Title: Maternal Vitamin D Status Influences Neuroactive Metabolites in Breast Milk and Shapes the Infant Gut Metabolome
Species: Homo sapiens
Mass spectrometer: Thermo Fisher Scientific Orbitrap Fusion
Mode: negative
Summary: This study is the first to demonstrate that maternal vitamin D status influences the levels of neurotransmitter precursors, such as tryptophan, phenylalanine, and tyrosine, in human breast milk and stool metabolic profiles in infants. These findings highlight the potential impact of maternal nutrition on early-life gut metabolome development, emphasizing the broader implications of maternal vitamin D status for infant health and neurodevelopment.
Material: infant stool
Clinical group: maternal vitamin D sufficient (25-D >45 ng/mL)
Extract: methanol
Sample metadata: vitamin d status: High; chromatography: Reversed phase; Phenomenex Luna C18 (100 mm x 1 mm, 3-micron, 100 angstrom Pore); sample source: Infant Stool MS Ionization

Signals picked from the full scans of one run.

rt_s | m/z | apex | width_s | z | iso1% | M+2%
482 | 202.086 | 1.8e4 | 18 | - | - | -
483 | 207.931 | 7.5e4 | 14 | - | - | -
483 | 145.051 | 4.4e4 | 2 | - | - | -
483 | 115.040 | 3.1e4 | 4 | - | - | -
483 | 202.071 | 1.9e4 | 6 | - | - | -
483 | 117.929 | 3.6e4 | 3 | - | - | -
483 | 131.035 | 2.3e4 | 11 | - | - | -
484 | 121.029 | 5.6e4 | 6 | - | - | -
484 | 131.071 | 2.3e4 | 8 | - | - | -
484 | 112.986 | 4.1e4 | 4 | - | - | -
485 | 146.939 | 5.9e4 | 18 | - | - | -
487 | 145.051 | 4.4e4 | 3 | - | - | -
487 | 121.029 | 4.9e4 | 3 | - | - | -
487 | 202.072 | 2.2e4 | 3 | - | - | -
487 | 144.067 | 7.5e4 | 12 | - | - | -
487 | 131.071 | 2.3e4 | 5 | - | - | -
489 | 129.056 | 1.1e5 | 6 | - | - | -
490 | 145.051 | 4.5e4 | 3 | - | - | -
490 | 131.035 | 2.5e4 | 53 | - | - | -
492 | 145.051 | 4.3e4 | 2 | - | - | -
492 | 115.040 | 3.0e4 | 2 | - | - | -
493 | 123.009 | 2.3e4 | 18 | - | - | -
493 | 171.066 | 2.8e4 | 48 | - | - | -
493 | 202.071 | 2.5e4 | 4 | - | - | -
493 | 121.029 | 5.6e4 | 9 | - | - | -
493 | 131.071 | 2.1e4 | 5 | - | - | -
493 | 202.084 | 1.9e4 | 8 | - | - | -
495 | 145.931 | 7.2e4 | 23 | - | - | -
495 | 146.939 | 6.5e4 | 5 | - | - | -
496 | 117.019 | 6.4e4 | 21 | - | - | -
496 | 145.051 | 4.4e4 | 6 | - | - | -
496 | 268.983 | 2.3e4 | 460 | - | - | -
497 | 115.040 | 3.0e4 | 6 | - | - | -
497 | 131.071 | 2.6e4 | 3 | - | - | -
497 | 159.066 | 2.3e4 | 112 | - | - | -
497 | 129.019 | 1.8e4 | 6 | - | - | -
497 | 156.067 | 2.0e4 | 91 | - | - | -
498 | 202.071 | 2.3e4 | 2 | - | - | -
500 | 115.040 | 3.4e4 | 3 | - | - | -
500 | 117.019 | 6.9e4 | 10 | - | - | -
